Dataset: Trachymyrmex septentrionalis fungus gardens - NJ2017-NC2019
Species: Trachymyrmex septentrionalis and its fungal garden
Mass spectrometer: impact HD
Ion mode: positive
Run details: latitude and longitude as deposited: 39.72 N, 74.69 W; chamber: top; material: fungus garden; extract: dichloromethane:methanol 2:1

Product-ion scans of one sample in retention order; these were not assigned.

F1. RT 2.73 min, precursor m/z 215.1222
* 67.0202[10]
* 70.9807[12]
* 85.0065[9]
* 91.0254[8]
* 93.0406[17]
* 95.0199[9]
* 95.0563[28]
* 99.0148[14]
* 105.0416[7]
* 109.0367[8]
* 109.0743[12]
* 126.1031[9]
* 137.0719[14]
* 140.0234[8]
* 154.0999[19]
* 155.0845[100]
* 167.0390[9]
* 215.1210[20]

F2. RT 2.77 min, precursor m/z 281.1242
* 108.0165[8]
* 109.0362[6]
* 119.0589[6]
* 124.0608[11]
* 133.0052[6]
* 143.0624[9]
* 145.0760[6]
* 147.0570[11]
* 151.0165[7]
* 161.0720[6]
* 163.0881[6]
* 203.9881[21]
* 219.0125[16]
* 247.9802[8]
* 263.0050[100]
* 264.0081[13]
* 279.1071[12]
* 281.1231[7]

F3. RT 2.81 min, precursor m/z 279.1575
* 86.0666[8]
* 103.0266[9]
* 107.0237[5]
* 107.0568[6]
* 108.0173[4]
* 120.0549[100]
* 121.0574[12]
* 123.0581[5]
* 187.0962[4]
* 204.0253[4]
* 263.0035[11]

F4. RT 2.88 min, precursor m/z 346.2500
* 86.0672[15]
* 95.0555[14]
* 140.0846[12]
* 153.1046[13]
* 158.0953[20]
* 250.1659[40]
* 250.2020[11]
* 251.1698[13]
* 252.1809[75]
* 253.1851[14]
* 268.1774[21]
* 268.2119[26]
* 270.1937[100]
* 271.1988[11]
* 308.2118[12]
* 310.2259[29]
* 326.2210[22]
* 328.2386[29]

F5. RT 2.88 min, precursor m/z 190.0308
* 65.0023[5]
* 105.0417[5]
* 116.0236[51]
* 128.0242[17]
* 144.0212[70]
* 162.0315[7]
* 172.0195[100]
* 173.0217[14]
* 190.0300[85]

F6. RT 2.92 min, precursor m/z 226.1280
* 93.0384[10]
* 95.0580[13]
* 98.0306[10]
* 107.0570[11]
* 110.0682[9]
* 119.0594[10]
* 121.0739[8]
* 122.0318[9]
* 123.0537[10]
* 138.1062[13]
* 148.0885[18]
* 149.0728[8]
* 162.1081[20]
* 166.1016[41]
* 184.1136[8]
* 190.1027[24]
* 208.1151[100]
* 209.1163[11]

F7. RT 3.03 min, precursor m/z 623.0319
* 269.9239[4]
* 289.9309[6]
* 290.9172[4]
* 331.9439[11]
* 351.9510[8]
* 353.9477[4]
* 393.9642[22]
* 395.9621[4]
* 413.9708[12]
* 415.9662[13]
* 455.9833[18]
* 457.9786[6]
* 475.9892[21]
* 477.9850[35]
* 540.0041[91]
* 541.0047[10]
* 558.0149[29]
* 623.0316[100]

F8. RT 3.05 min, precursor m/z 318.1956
* 86.0660[4]
* 95.0570[2]
* 105.0410[1]
* 117.0445[1]
* 131.0253[2]
* 131.0584[2]
* 133.0383[1]
* 143.0916[2]
* 146.0930[2]
* 195.0972[1]
* 198.1103[5]
* 199.1180[2]
* 252.1819[7]
* 270.1935[5]
* 300.1846[30]
* 301.1875[5]
* 316.1833[2]
* 318.1959[100]

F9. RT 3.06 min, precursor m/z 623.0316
* 269.9243[5]
* 289.9309[10]
* 291.9274[5]
* 331.9442[14]
* 333.9392[5]
* 351.9527[10]
* 393.9636[24]
* 413.9715[13]
* 415.9669[14]
* 455.9832[23]
* 457.9792[6]
* 475.9898[24]
* 477.9854[38]
* 478.9831[5]
* 540.0040[99]
* 541.0060[10]
* 558.0153[30]
* 623.0326[100]

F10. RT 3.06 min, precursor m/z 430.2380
* 99.0153[8]
* 102.0639[6]
* 115.0126[12]
* 123.0912[16]
* 159.0437[31]
* 216.1062[100]
* 217.1102[15]
* 242.1225[5]
* 430.2404[9]

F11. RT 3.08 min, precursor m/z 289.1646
* 121.0029[5]
* 121.0749[6]
* 129.0460[7]
* 145.0773[4]
* 152.9967[13]
* 161.0748[5]
* 164.9955[5]
* 213.0362[7]
* 241.0350[5]
* 258.0363[6]
* 287.0426[100]

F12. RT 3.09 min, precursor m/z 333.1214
* 145.0791[5]
* 146.0395[7]
* 147.0549[5]
* 149.0727[5]
* 185.0764[5]
* 207.0818[100]
* 208.0864[5]
* 225.1118[7]
* 227.0900[7]
* 252.1610[5]
* 269.1379[7]
* 298.1700[14]
* 333.1219[24]

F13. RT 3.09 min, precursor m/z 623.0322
* 269.9243[4]
* 289.9307[5]
* 331.9443[10]
* 333.1204[6]
* 351.9509[6]
* 353.9462[4]
* 373.9565[4]
* 393.9648[19]
* 413.9690[12]
* 415.9661[12]
* 455.9835[18]
* 457.9802[6]
* 475.9904[16]
* 477.9856[34]
* 540.0038[90]
* 541.0054[9]
* 558.0146[28]
* 623.0320[100]

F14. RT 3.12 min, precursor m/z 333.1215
* 109.0378[7]
* 121.0771[5]
* 143.0629[5]
* 145.0749[8]
* 147.0932[7]
* 155.0633[7]
* 159.0574[8]
* 159.0947[6]
* 163.0546[6]
* 189.0683[8]
* 197.0786[6]
* 207.0818[100]
* 208.0848[6]
* 225.1116[5]
* 259.1578[5]
* 298.1670[5]
* 315.1107[6]
* 333.1215[28]

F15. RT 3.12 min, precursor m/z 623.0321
* 289.9311[6]
* 290.9159[4]
* 331.9445[9]
* 333.1204[4]
* 351.9522[6]
* 393.9644[18]
* 395.9588[4]
* 413.9707[11]
* 415.9672[12]
* 455.9839[14]
* 457.9806[5]
* 475.9902[18]
* 477.9860[34]
* 478.9833[4]
* 540.0049[84]
* 541.0074[9]
* 558.0142[26]
* 623.0320[100]

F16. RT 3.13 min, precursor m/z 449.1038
* 133.0761[8]
* 137.0354[6]
* 140.0473[6]
* 147.0947[8]
* 158.0899[7]
* 161.0409[6]
* 161.0746[8]
* 189.0710[6]
* 223.1132[8]
* 261.1071[6]
* 261.1330[6]
* 287.0449[100]
* 288.0504[15]
* 303.1482[6]
* 431.1780[6]
* 446.3208[10]
* 447.1963[9]
* 447.2271[10]

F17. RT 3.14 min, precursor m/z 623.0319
* 269.9231[4]
* 289.9316[7]
* 331.9446[13]
* 333.9406[5]
* 351.9518[9]
* 393.9633[21]
* 395.9602[4]
* 413.9711[11]
* 415.9669[14]
* 455.9837[20]
* 457.9795[8]
* 475.9908[21]
* 477.9849[37]
* 478.9816[5]
* 540.0042[90]
* 541.0065[11]
* 558.0154[30]
* 623.0314[100]

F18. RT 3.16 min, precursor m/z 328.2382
* 86.0658[52]
* 95.0561[17]
* 146.0944[13]
* 157.1118[34]
* 158.0957[10]
* 184.1140[15]
* 250.2007[12]
* 250.2403[17]
* 252.1818[100]
* 252.2146[12]
* 253.1823[13]
* 268.2140[34]
* 270.1942[89]
* 271.1961[15]
* 292.2138[36]
* 310.2274[23]
* 312.2453[20]
* 328.2390[35]

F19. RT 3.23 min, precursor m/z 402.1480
* 107.0216[52]
* 116.0447[73]
* 121.0750[14]
* 130.0624[13]
* 139.0158[13]
* 157.0779[11]
* 161.0759[15]
* 163.0188[24]
* 175.0919[11]
* 181.0299[100]
* 193.0307[11]
* 225.1090[10]
* 243.1227[11]
* 283.1597[10]
* 287.0792[31]
* 351.2183[13]
* 369.2332[12]
* 399.2305[11]

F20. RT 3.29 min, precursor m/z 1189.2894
* 147.0209[89]
* 148.0250[18]
* 165.0325[6]
* 287.0429[100]
* 288.0475[10]
* 291.0720[18]
* 292.0769[6]
* 309.0867[24]
* 437.1163[4]
* 455.1263[9]
* 487.3022[5]
* 496.2755[5]
* 622.0201[8]
* 666.2287[5]

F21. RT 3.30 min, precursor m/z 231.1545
* 69.0368[10]
* 79.0240[8]
* 82.0343[16]
* 83.0190[7]
* 85.0084[50]
* 93.0421[12]
* 95.0569[15]
* 97.0354[19]
* 105.0421[8]
* 109.0742[8]
* 128.1194[100]
* 131.0586[8]
* 138.1050[12]
* 139.0899[9]
* 156.1166[99]
* 157.1184[8]
* 171.1175[43]
* 231.1541[14]

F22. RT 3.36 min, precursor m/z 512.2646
* 125.9970[62]
* 269.1393[35]
* 295.1580[15]
* 305.2159[34]
* 321.2104[15]
* 323.2254[37]
* 339.2223[25]
* 341.2375[31]
* 351.2226[100]
* 352.2289[24]
* 359.2470[18]
* 367.2182[24]
* 369.2354[49]
* 370.2403[18]
* 385.2322[19]
* 387.2458[38]
* 509.2667[19]
* 512.2681[28]

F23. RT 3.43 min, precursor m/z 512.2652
* 109.0741[27]
* 125.9968[74]
* 157.0797[29]
* 199.1309[27]
* 208.0474[47]
* 209.1153[39]
* 227.1279[67]
* 317.2180[27]
* 333.2109[62]
* 335.2252[97]
* 351.2239[100]
* 352.2277[33]
* 353.2390[46]
* 369.2352[38]
* 455.2795[28]
* 460.2457[35]
* 478.2579[40]
* 509.2768[31]

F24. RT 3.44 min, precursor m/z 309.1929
* 105.0416[9]
* 107.0582[12]
* 109.0364[12]
* 119.0597[6]
* 131.0599[9]
* 145.0773[7]
* 147.0914[6]
* 149.0734[6]
* 151.0519[6]
* 157.0765[7]
* 159.0954[12]
* 161.0743[7]
* 173.0784[6]
* 183.1040[6]
* 197.1128[6]
* 291.1798[5]
* 292.2130[6]
* 309.1929[100]

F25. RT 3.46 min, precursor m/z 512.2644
* 125.9965[33]
* 157.0795[8]
* 208.0461[34]
* 209.1145[10]
* 211.1315[17]
* 227.1268[12]
* 253.1445[20]
* 317.2161[12]
* 333.2124[10]
* 335.2276[100]
* 336.2313[21]
* 351.2234[19]
* 353.2401[27]
* 369.2343[12]
* 371.2507[9]
* 460.2469[24]
* 478.2574[19]
* 496.2697[14]

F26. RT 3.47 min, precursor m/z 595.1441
* 119.0230[6]
* 147.0211[100]
* 148.0246[11]
* 287.0431[32]
* 288.0465[6]
* 291.0747[7]

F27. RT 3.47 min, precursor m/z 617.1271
* 147.0212[30]
* 287.0427[10]
* 308.0191[14]
* 309.0245[18]
* 331.0693[43]
* 331.9444[6]
* 332.0724[6]
* 361.0160[9]
* 379.0252[8]
* 393.9647[10]
* 413.9713[7]
* 415.9672[6]
* 455.9825[10]
* 475.9888[9]
* 477.9852[16]
* 540.0030[51]
* 558.0143[15]
* 617.1257[100]

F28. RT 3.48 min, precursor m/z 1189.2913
* 147.0209[100]
* 148.0250[9]
* 165.0336[7]
* 287.0428[38]
* 288.0465[6]
* 291.0748[14]
* 309.0872[23]
* 310.0891[4]

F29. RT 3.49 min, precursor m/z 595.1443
* 119.0229[6]
* 147.0211[100]
* 148.0248[11]
* 287.0432[35]
* 288.0470[6]
* 291.0741[6]

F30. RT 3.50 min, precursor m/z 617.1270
* 147.0212[20]
* 287.0423[10]
* 308.0191[16]
* 309.0246[18]
* 331.0696[45]
* 331.9438[8]
* 332.0731[11]
* 361.0155[6]
* 379.0265[6]
* 393.9630[15]
* 413.9708[9]
* 415.9658[7]
* 455.9835[15]
* 475.9906[13]
* 477.9852[27]
* 540.0043[66]
* 558.0158[19]
* 617.1264[100]

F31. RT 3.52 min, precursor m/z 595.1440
* 119.0229[7]
* 147.0212[100]
* 148.0245[10]
* 287.0434[64]
* 288.0465[11]

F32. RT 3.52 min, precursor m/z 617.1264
* 147.0215[17]
* 287.0435[17]
* 289.9323[7]
* 308.0185[20]
* 309.0273[14]
* 331.0691[49]
* 331.9442[8]
* 332.0720[7]
* 389.1875[6]
* 393.9624[18]
* 413.9714[12]
* 415.9668[12]
* 455.9826[17]
* 475.9892[22]
* 477.9858[26]
* 540.0032[85]
* 558.0156[29]
* 617.1273[100]

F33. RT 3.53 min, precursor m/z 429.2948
* 109.0368[51]
* 109.0743[43]
* 119.0587[59]
* 121.0391[54]
* 121.0754[72]
* 123.0548[52]
* 123.0909[45]
* 133.0773[100]
* 135.0577[42]
* 145.0783[51]
* 147.0937[45]
* 161.0766[66]
* 173.0758[49]
* 199.1295[46]
* 209.1134[42]
* 231.1607[41]
* 239.1287[47]
* 313.2039[86]

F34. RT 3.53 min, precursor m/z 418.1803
* 81.0382[7]
* 147.0941[9]
* 161.0745[8]
* 171.0948[8]
* 183.0961[7]
* 251.1309[19]
* 284.0546[7]
* 288.1680[10]
* 297.1377[100]
* 298.1416[22]
* 299.0434[15]
* 331.0775[10]
* 354.1619[19]
* 372.1711[15]
* 385.2297[9]
* 400.1651[7]
* 401.2298[9]
* 415.3336[11]

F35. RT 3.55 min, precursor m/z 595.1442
* 119.0232[7]
* 147.0210[100]
* 148.0248[10]
* 287.0431[57]
* 288.0461[9]

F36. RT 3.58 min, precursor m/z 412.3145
* 133.0772[1]
* 369.1601[1]
* 410.2999[34]
* 412.3152[100]

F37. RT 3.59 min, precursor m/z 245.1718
* 74.0266[7]
* 81.0381[9]
* 85.0091[29]
* 87.0123[7]
* 93.0402[14]
* 97.0368[7]
* 109.0738[12]
* 142.1353[100]
* 143.1389[6]
* 152.1206[13]
* 153.1063[9]
* 160.0257[8]
* 170.1327[70]
* 171.1358[8]
* 185.1342[52]
* 186.1374[5]
* 196.1130[7]
* 245.1721[15]

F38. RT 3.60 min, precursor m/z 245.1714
* 67.0206[7]
* 69.0369[10]
* 74.0269[7]
* 82.0344[15]
* 85.0090[49]
* 91.0227[8]
* 93.0416[7]
* 97.0342[10]
* 107.0575[9]
* 109.0749[11]
* 111.0538[6]
* 142.1355[100]
* 143.1378[7]
* 152.1202[12]
* 170.1333[95]
* 171.1380[6]
* 185.1343[36]
* 245.1705[14]

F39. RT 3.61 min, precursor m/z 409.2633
* 95.0566[30]
* 103.0232[29]
* 105.0418[35]
* 107.0585[29]
* 119.0594[34]
* 121.0754[35]
* 133.0765[40]
* 145.0779[45]
* 147.0948[44]
* 159.0945[30]
* 173.1124[36]
* 201.1444[35]
* 213.1468[39]
* 229.1785[41]
* 253.1826[47]
* 271.1912[29]
* 407.1981[54]
* 409.2650[100]

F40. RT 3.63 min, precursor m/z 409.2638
* 105.0418[30]
* 107.0573[30]
* 119.0595[35]
* 121.0748[42]
* 133.0767[41]
* 145.0783[47]
* 147.0932[36]
* 157.0796[31]
* 159.0957[34]
* 161.0757[27]
* 173.1128[44]
* 175.0904[26]
* 175.1278[30]
* 229.1778[35]
* 253.1822[57]
* 271.1913[30]
* 407.1965[67]
* 409.2609[100]

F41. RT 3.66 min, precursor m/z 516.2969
* 125.9968[47]
* 147.9810[9]
* 199.1308[6]
* 208.0464[100]
* 209.0507[10]
* 210.0421[5]
* 213.1465[14]
* 227.1274[7]
* 254.1881[6]
* 255.1964[7]
* 299.1520[7]
* 319.2318[8]
* 337.2433[53]
* 338.2477[16]
* 462.2624[39]
* 463.2665[16]
* 513.3163[11]
* 514.3198[6]

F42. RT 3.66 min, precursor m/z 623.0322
* 269.9248[4]
* 289.9321[6]
* 331.9440[10]
* 351.9525[7]
* 353.9477[4]
* 391.9691[4]
* 393.9641[19]
* 413.9733[14]
* 415.9656[10]
* 455.9831[16]
* 457.9806[4]
* 475.9895[18]
* 477.9863[35]
* 540.0038[88]
* 541.0077[9]
* 558.0153[29]
* 559.0184[4]
* 623.0320[100]

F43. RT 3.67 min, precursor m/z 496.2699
* 125.9965[100]
* 159.0955[14]
* 161.1104[9]
* 173.1123[6]
* 199.1293[9]
* 208.0456[7]
* 213.1469[7]
* 309.2462[6]
* 319.2319[19]
* 335.2281[9]
* 337.2435[53]
* 338.2478[9]
* 353.2370[10]
* 355.2539[53]
* 356.2570[9]
* 371.2498[8]
* 462.2643[19]
* 480.2732[41]

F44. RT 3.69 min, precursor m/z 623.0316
* 289.9327[7]
* 290.9162[4]
* 331.9438[10]
* 351.9525[7]
* 353.9486[6]
* 393.9644[19]
* 413.9704[13]
* 415.9658[12]
* 455.9827[16]
* 457.9787[7]
* 475.9892[18]
* 477.9861[32]
* 478.9838[4]
* 540.0043[92]
* 541.0063[10]
* 558.0151[31]
* 559.0211[4]
* 623.0316[100]

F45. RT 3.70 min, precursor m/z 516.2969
* 125.9969[19]
* 147.9809[100]
* 208.0450[4]
* 337.2443[12]
* 355.2541[8]
* 393.2342[8]
* 462.2613[6]
* 480.2728[14]
* 481.2813[5]
* 502.2544[6]
* 513.3147[13]
* 514.3188[8]

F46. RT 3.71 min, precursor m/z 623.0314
* 289.9305[5]
* 290.9153[4]
* 329.9480[4]
* 331.9440[11]
* 351.9515[6]
* 393.9654[20]
* 395.9633[4]
* 413.9701[12]
* 415.9660[12]
* 455.9825[15]
* 457.9791[5]
* 475.9904[17]
* 477.9847[32]
* 540.0043[85]
* 541.0078[9]
* 558.0153[28]
* 623.0317[100]

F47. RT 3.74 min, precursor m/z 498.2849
* 107.9831[4]
* 125.9965[100]
* 127.9928[4]
* 159.0949[10]
* 161.1110[6]
* 319.2314[6]
* 335.2265[4]
* 337.2433[16]
* 353.2388[6]
* 355.2546[12]
* 480.2739[7]
* 496.2692[5]

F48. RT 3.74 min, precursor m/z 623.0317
* 289.9325[5]
* 290.9142[4]
* 331.9439[10]
* 351.9517[7]
* 393.9630[17]
* 413.9718[12]
* 415.9668[10]
* 455.9829[16]
* 457.9779[5]
* 475.9903[21]
* 477.9854[35]
* 540.0042[89]
* 541.0074[10]
* 558.0154[29]
* 623.0321[100]

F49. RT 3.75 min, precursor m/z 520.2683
* 109.0736[5]
* 147.9809[100]
* 159.0963[4]
* 173.1123[5]
* 187.1278[4]
* 203.1251[4]
* 392.2533[5]
* 393.2340[22]
* 394.2398[6]
* 411.2459[4]
* 502.2599[5]
* 517.3077[9]
* 518.2534[26]
* 518.3135[6]
* 520.2668[12]

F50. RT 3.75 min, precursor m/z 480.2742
* 109.0739[14]
* 121.0741[14]
* 123.0542[17]
* 125.9963[100]
* 133.0776[15]
* 135.0563[16]
* 135.0925[24]
* 145.0782[15]
* 147.0943[27]
* 159.0944[31]
* 161.1090[17]
* 163.0919[20]
* 171.0962[20]
* 227.1633[18]
* 337.2433[29]
* 355.2534[27]
* 477.2416[14]
* 480.2733[25]

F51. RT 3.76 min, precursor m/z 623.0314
* 287.9354[5]
* 289.9305[7]
* 290.9156[5]
* 331.9443[12]
* 351.9514[8]
* 353.9471[5]
* 373.9588[5]
* 393.9632[20]
* 413.9716[14]
* 415.9664[14]
* 455.9831[20]
* 457.9779[6]
* 475.9891[22]
* 477.9855[35]
* 540.0037[91]
* 541.0080[11]
* 558.0146[35]
* 623.0317[100]

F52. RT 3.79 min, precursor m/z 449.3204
* 93.0396[59]
* 107.0583[54]
* 109.0740[79]
* 119.0595[49]
* 133.0760[54]
* 135.0919[55]
* 145.0776[62]
* 147.0944[67]
* 159.0953[82]
* 161.0757[60]
* 171.0961[48]
* 175.0920[48]
* 213.1097[52]
* 395.2885[65]
* 411.2835[69]
* 413.3002[72]
* 447.2266[53]
* 447.2881[100]

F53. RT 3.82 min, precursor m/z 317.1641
* 129.0442[7]
* 143.0619[8]
* 145.0411[9]
* 145.0779[6]
* 146.0474[4]
* 147.0573[8]
* 157.0433[8]
* 171.0599[25]
* 172.0629[5]
* 189.0718[100]
* 190.0759[10]
* 195.0988[6]
* 201.0735[15]
* 209.1155[8]
* 215.0903[12]
* 227.1279[7]
* 317.1655[13]

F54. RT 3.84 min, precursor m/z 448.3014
* 95.0564[7]
* 109.0733[16]
* 119.0588[8]
* 121.0758[7]
* 133.0767[7]
* 145.0775[10]
* 147.0948[7]
* 157.0785[6]
* 161.0741[8]
* 161.1115[11]
* 171.0976[7]
* 187.1285[8]
* 245.1391[8]
* 285.1737[11]
* 341.2373[7]
* 343.2179[7]
* 411.2817[8]
* 448.3015[100]

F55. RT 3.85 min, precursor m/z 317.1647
* 129.0444[6]
* 143.0619[8]
* 145.0422[9]
* 145.0779[5]
* 147.0576[8]
* 157.0418[10]
* 171.0600[30]
* 175.0542[4]
* 189.0721[100]
* 190.0752[7]
* 201.0731[13]
* 209.1160[7]
* 215.0900[13]
* 227.1271[9]
* 253.1451[4]
* 271.1572[5]
* 317.1640[11]

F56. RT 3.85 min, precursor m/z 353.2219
* 107.0582[8]
* 119.0582[13]
* 121.0758[11]
* 133.0763[18]
* 143.0612[12]
* 145.0770[13]
* 147.0921[9]
* 157.0798[11]
* 159.0967[12]
* 161.1109[16]
* 163.0894[10]
* 173.1107[16]
* 183.0963[9]
* 199.1278[10]
* 211.1319[9]
* 351.1726[10]
* 351.2094[16]
* 353.2230[100]

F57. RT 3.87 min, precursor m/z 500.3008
* 125.9968[62]
* 133.0771[12]
* 135.0926[12]
* 147.0939[13]
* 149.1096[13]
* 161.1113[19]
* 175.1283[17]
* 177.1077[12]
* 189.1446[12]
* 201.1461[46]
* 208.0466[33]
* 215.1625[32]
* 321.2472[21]
* 339.2597[46]
* 340.2623[12]
* 462.2625[13]
* 464.2790[100]
* 465.2823[32]

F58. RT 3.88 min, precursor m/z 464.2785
* 107.0581[21]
* 109.0743[22]
* 121.0754[22]
* 125.9966[100]
* 133.0767[40]
* 135.0925[38]
* 147.0938[32]
* 149.1103[22]
* 159.0951[28]
* 161.1110[26]
* 175.1274[22]
* 185.1142[22]
* 201.1456[78]
* 208.0463[48]
* 215.1628[69]
* 321.2486[24]
* 339.2592[49]
* 464.2782[54]

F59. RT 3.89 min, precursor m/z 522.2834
* 147.9810[100]
* 149.9773[4]
* 361.2416[5]
* 486.2614[76]
* 487.2647[22]
* 488.2615[7]
* 504.2733[13]
* 505.2732[5]
* 520.2701[7]
* 522.2783[6]

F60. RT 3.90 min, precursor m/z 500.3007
* 125.9963[64]
* 135.0926[12]
* 147.0937[14]
* 149.1098[14]
* 159.0947[14]
* 161.1108[19]
* 175.1279[15]
* 177.1072[13]
* 189.1452[12]
* 201.1462[42]
* 208.0461[34]
* 215.1628[30]
* 321.2479[18]
* 339.2595[42]
* 340.2628[11]
* 462.2614[11]
* 464.2786[100]
* 465.2821[31]

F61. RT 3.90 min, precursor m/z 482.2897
* 121.0749[22]
* 125.9969[100]
* 133.0769[26]
* 135.0943[23]
* 147.0943[28]
* 149.1090[25]
* 159.0947[28]
* 161.1102[36]
* 175.1295[27]
* 177.1065[27]
* 187.1289[22]
* 201.1460[67]
* 208.0466[44]
* 215.1627[39]
* 321.2475[23]
* 339.2588[51]
* 464.2795[68]
* 465.2834[26]

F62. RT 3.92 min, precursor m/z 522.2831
* 107.0565[5]
* 121.0755[6]
* 123.0536[5]
* 133.0769[6]
* 147.9812[100]
* 149.9792[5]
* 161.1122[5]
* 173.1115[7]
* 361.2390[7]
* 486.2608[80]
* 487.2649[25]
* 488.2603[8]
* 503.2961[5]
* 504.2710[10]
* 505.2786[5]
* 519.2900[10]
* 520.2640[9]
* 520.3121[6]

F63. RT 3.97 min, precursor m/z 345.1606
* 143.0613[8]
* 145.0422[5]
* 155.0636[10]
* 157.0793[13]
* 177.0350[13]
* 197.0798[5]
* 203.0888[5]
* 217.0691[100]
* 218.0734[10]
* 229.0703[14]
* 235.1322[5]
* 243.0871[21]
* 253.1448[15]
* 299.1517[13]
* 345.1602[8]

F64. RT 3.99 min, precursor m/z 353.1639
* 105.0434[7]
* 109.0742[7]
* 135.0570[6]
* 143.0614[7]
* 145.0784[12]
* 147.0928[6]
* 149.0749[9]
* 159.0956[9]
* 161.1090[9]
* 171.0949[6]
* 173.1113[11]
* 185.1098[6]
* 211.1305[7]
* 225.1487[7]
* 241.1836[7]
* 287.1875[9]
* 351.2030[21]
* 353.1630[100]

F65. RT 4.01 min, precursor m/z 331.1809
* 143.0624[5]
* 145.0414[11]
* 157.0428[7]
* 157.0792[7]
* 159.0591[16]
* 161.0734[7]
* 171.0599[20]
* 185.0769[6]
* 188.0638[8]
* 203.0889[100]
* 204.0925[10]
* 209.1151[5]
* 215.0899[15]
* 227.1274[6]
* 229.1063[10]
* 267.1612[8]
* 313.1697[10]
* 331.1808[23]

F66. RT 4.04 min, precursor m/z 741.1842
* 119.0231[5]
* 147.0212[100]
* 148.0247[10]
* 165.0340[7]
* 287.0436[19]

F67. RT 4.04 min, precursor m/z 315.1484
* 145.0409[5]
* 157.0429[8]
* 171.0596[9]
* 187.0563[100]
* 188.0602[9]
* 199.0575[16]
* 213.0744[22]
* 269.1395[4]
* 315.1486[6]

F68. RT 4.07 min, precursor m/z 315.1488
* 145.0410[5]
* 149.0726[5]
* 157.0430[8]
* 159.0580[6]
* 171.0594[8]
* 187.0562[100]
* 188.0589[10]
* 199.0573[15]
* 213.0743[27]
* 269.1413[5]
* 271.1925[5]
* 315.1487[11]

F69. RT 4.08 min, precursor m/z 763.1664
* 147.0205[27]
* 148.0259[5]
* 148.9975[3]
* 184.0527[4]
* 187.0184[3]
* 239.0542[7]
* 308.0218[5]
* 309.0271[6]
* 313.0590[17]
* 314.0606[2]
* 315.1464[3]
* 317.2017[2]
* 361.0143[3]
* 379.0271[3]
* 471.3375[2]
* 477.1130[26]
* 478.1137[10]
* 763.1674[100]

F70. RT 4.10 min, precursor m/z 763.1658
* 147.0204[18]
* 148.9981[3]
* 184.0530[7]
* 187.0165[3]
* 239.0531[8]
* 308.0190[4]
* 309.0270[6]
* 313.0569[22]
* 314.0616[2]
* 317.2030[6]
* 375.2076[3]
* 412.2795[3]
* 425.1494[6]
* 477.1124[28]
* 478.1151[10]
* 761.4213[3]
* 761.4523[4]
* 763.1673[100]

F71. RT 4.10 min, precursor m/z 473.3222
* 95.0560[32]
* 107.0572[35]
* 119.0595[31]
* 133.0777[32]
* 137.1083[32]
* 145.0788[31]
* 147.0942[30]
* 159.0958[33]
* 161.0744[27]
* 161.1101[32]
* 173.1121[32]
* 247.1524[28]
* 301.1665[28]
* 413.2981[100]
* 439.3169[48]
* 455.3132[32]
* 457.3263[31]
* 473.3227[37]

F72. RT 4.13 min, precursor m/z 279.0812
* 173.0308[9]
* 201.0282[100]
* 202.0301[13]
* 219.0397[76]
* 220.0450[9]
* 279.0811[90]

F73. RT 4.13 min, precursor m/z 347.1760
* 165.0670[10]
* 173.1127[10]
* 186.0863[15]
* 187.0570[100]
* 188.0607[14]
* 189.0694[8]
* 199.0583[10]
* 213.0718[11]
* 219.0844[32]
* 223.0802[12]
* 255.1623[13]
* 269.1411[20]
* 301.1682[12]
* 315.1483[77]
* 316.1508[12]
* 316.1920[9]
* 345.0900[12]
* 347.1752[31]

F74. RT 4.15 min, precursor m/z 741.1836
* 119.0228[6]
* 147.0208[100]
* 148.0248[12]
* 184.0558[10]
* 287.0431[33]
* 288.0468[7]
